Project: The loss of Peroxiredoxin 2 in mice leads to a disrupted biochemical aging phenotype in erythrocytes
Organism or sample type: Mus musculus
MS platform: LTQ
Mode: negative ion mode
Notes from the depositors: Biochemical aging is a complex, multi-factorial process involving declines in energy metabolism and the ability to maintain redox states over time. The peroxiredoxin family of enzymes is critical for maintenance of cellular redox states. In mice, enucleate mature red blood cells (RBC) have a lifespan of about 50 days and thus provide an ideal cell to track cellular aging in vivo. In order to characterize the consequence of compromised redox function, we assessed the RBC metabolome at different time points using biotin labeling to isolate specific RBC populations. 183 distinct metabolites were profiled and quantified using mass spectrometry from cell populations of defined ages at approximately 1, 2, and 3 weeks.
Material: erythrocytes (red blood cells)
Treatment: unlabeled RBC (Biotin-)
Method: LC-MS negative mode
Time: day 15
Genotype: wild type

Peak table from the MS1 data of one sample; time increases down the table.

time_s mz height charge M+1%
129 246.2 2.2e3 - -
129 282.5 1.6e3 - -
129 834.8 1.5e3 1 71
129 326.2 1.1e3 - -
129 351.4 9.7e2 - -
129 287.2 9.2e2 - -
129 624.6 7.8e3 - -
129 291.9 4.8e3 1 27
129 623.6 2.9e3 - -
129 647.1 2.8e3 - -
129 244.2 2.2e3 - -
129 452.6 2.0e3 - -
129 365.1 1.6e3 - -
129 223.0 1.6e3 - -
129 271.1 1.5e3 - -
129 224.2 1.5e3 - -
129 836.4 1.4e3 - -
129 663.7 1.3e3 - -
129 476.9 1.3e3 - -
129 649.4 1.3e3 - -
129 331.6 1.2e3 - -
129 240.3 1.2e3 - -
129 688.0 9.9e2 - -
129 290.3 9.3e2 - -
130 253.2 7.4e3 - -
130 225.3 3.3e3 - -
130 938.3 1.9e3 1 53
130 267.5 1.8e3 - -
130 438.3 1.8e3 - -
130 291.1 1.7e3 - -
130 295.2 1.4e3 - -
130 649.1 1.1e3 - -
130 327.8 1.1e3 - -
130 339.2 6.0e3 1 22
130 307.9 1.0e3 - -
130 252.2 1.1e3 - -
131 203.1 2.3e3 - -
131 204.2 1.1e3 - -
131 275.1 1.2e3 - -
133 313.8 1.1e3 - -
133 215.1 2.6e3 - -
133 251.2 9.9e2 - -
133 373.3 9.4e2 - -
134 417.3 2.9e3 1 31
134 381.2 2.1e3 1 30
135 300.4 9.7e2 - -
135 784.2 2.1e3 1 42
135 191.1 2.9e3 - -
135 202.2 1.0e3 - -
137 120.4 4.1e3 - -
137 529.4 1.5e3 - -
137 530.3 1.2e3 - -
137 262.1 1.1e3 - -
138 417.3 2.5e3 1 38
139 246.4 1.8e3 - -
139 558.1 1.5e3 - -
140 391.1 3.4e3 1 25
140 328.6 1.4e3 - -
140 313.1 1.1e3 - -
141 280.5 9.5e2 - -
141 267.1 1.8e3 - -
142 383.2 5.2e3 - -
143 485.0 1.3e3 1 36
144 246.8 1.4e3 - -
144 258.9 1.1e3 - -
145 144.3 3.2e3 - -
145 240.2 9.7e2 - -
145 356.7 1.3e3 - -
145 573.3 1.0e3 1 60
146 142.1 1.2e3 - -
146 242.5 1.4e3 - -
146 679.8 1.2e3 - -
146 266.5 1.1e3 - -
146 265.1 9.7e2 - -
147 206.1 4.4e3 - -
147 210.2 2.1e3 - -
147 238.1 3.3e3 - -
147 282.4 1.7e3 - -
147 202.2 1.4e3 - -
147 373.3 1.0e3 - -
148 120.4 2.7e3 - -
148 295.2 1.0e3 - -
148 420.6 9.2e2 - -
148 250.3 1.9e3 - -
149 417.3 2.8e3 - -
149 106.5 1.1e4 - -
149 312.5 1.6e3 - -
149 358.2 1.2e3 - -
150 126.2 1.0e4 - -
150 315.6 1.2e3 - -
150 246.2 1.7e3 - -
150 272.1 1.5e3 - -
150 299.2 1.4e3 - -
150 273.1 9.1e2 - -
151 266.3 9.2e2 - -
151 237.1 1.2e3 - -
152 275.0 9.6e2 - -
152 427.3 6.0e3 1 28
152 216.2 1.3e3 - -
153 148.2 3.2e3 - -
153 160.3 1.8e3 - -
153 350.7 1.2e3 - -
153 302.6 1.1e3 - -
153 356.7 1.3e3 - -
153 617.3 9.3e2 - -
154 221.1 9.5e2 - -
155 556.8 1.0e3 - -
156 357.1 4.2e3 - -
156 558.0 1.3e3 1 40
156 418.4 1.2e3 1 40
156 440.4 1.1e3 - -
157 220.3 9.9e2 - -
157 313.1 9.1e2 - -
157 316.6 2.4e3 - -
158 240.1 1.5e3 - -
158 222.4 1.3e3 - -
158 278.3 1.3e3 - -
158 389.1 3.2e3 1 37
158 160.2 1.5e3 - -
158 315.9 9.8e2 - -
158 267.3 9.4e2 - -
159 266.9 1.6e3 - -
159 194.3 2.5e3 - -
159 156.4 1.8e3 - -
160 120.4 3.7e3 - -
160 225.1 1.9e3 - -
160 287.9 1.5e3 - -
160 286.9 2.7e3 - -
160 328.6 1.8e3 - -
160 250.2 1.4e3 - -
160 300.5 1.2e3 - -
160 439.2 9.6e2 - -
161 312.1 1.2e3 - -
161 238.0 9.2e2 - -
161 471.2 7.6e3 1 24
161 472.2 1.7e3 1 41
161 313.6 1.0e3 - -
161 468.1 9.5e2 - -
161 315.1 9.5e2 - -
162 414.2 9.4e2 - -
162 198.3 1.6e3 - -
162 237.1 1.5e3 - -
162 252.2 1.0e3 - -
163 416.4 9.5e2 - -
163 187.1 4.3e3 - -
163 272.5 1.2e3 - -
164 366.7 1.8e3 - -
164 242.4 1.6e3 - -
164 329.7 1.0e3 - -
164 206.1 1.6e3 - -
164 286.5 1.5e3 - -
164 367.2 1.4e3 - -
164 244.1 1.1e3 - -
164 369.0 9.4e2 - -
165 459.7 1.0e3 - -
165 238.2 3.6e3 - -
165 144.3 3.8e3 - -
165 203.1 2.9e3 - -
165 364.3 2.3e3 - -
165 249.2 1.2e3 - -
166 460.1 1.4e3 1 42
166 266.3 1.0e3 - -
167 240.0 1.0e3 - -
168 228.9 8.4e3 - -
168 191.1 3.3e3 - -
168 314.9 1.1e3 - -
168 372.7 1.1e3 - -
168 285.3 1.1e3 - -
168 350.6 1.1e3 - -
168 273.0 1.6e3 - -
168 311.3 1.3e3 - -
168 192.1 1.1e3 - -
169 250.8 2.7e3 - -
169 334.6 1.9e3 1 26
169 515.3 6.7e3 - -
169 265.2 1.3e3 - -
169 540.0 9.3e2 - -
169 412.0 9.2e2 - -
170 413.0 3.3e3 - -
170 413.3 3.1e3 - -
170 244.4 1.3e3 - -
170 309.2 9.9e2 - -
170 435.3 9.1e2 - -
170 356.6 2.0e3 - -
170 414.3 1.6e3 - -
170 246.2 1.5e3 - -
171 312.6 1.8e3 - -
171 267.1 1.3e3 - -
171 306.1 1.1e3 - -
172 315.4 1.0e3 - -
172 365.8 2.6e3 1 21
172 574.0 1.2e3 - -
172 240.1 9.1e2 - -
173 215.1 2.3e3 - -
173 301.1 1.1e3 - -
173 373.5 1.0e3 - -
173 281.9 1.1e4 - -
173 270.2 3.1e3 - -
173 248.8 2.1e3 - -
173 194.3 1.9e3 - -
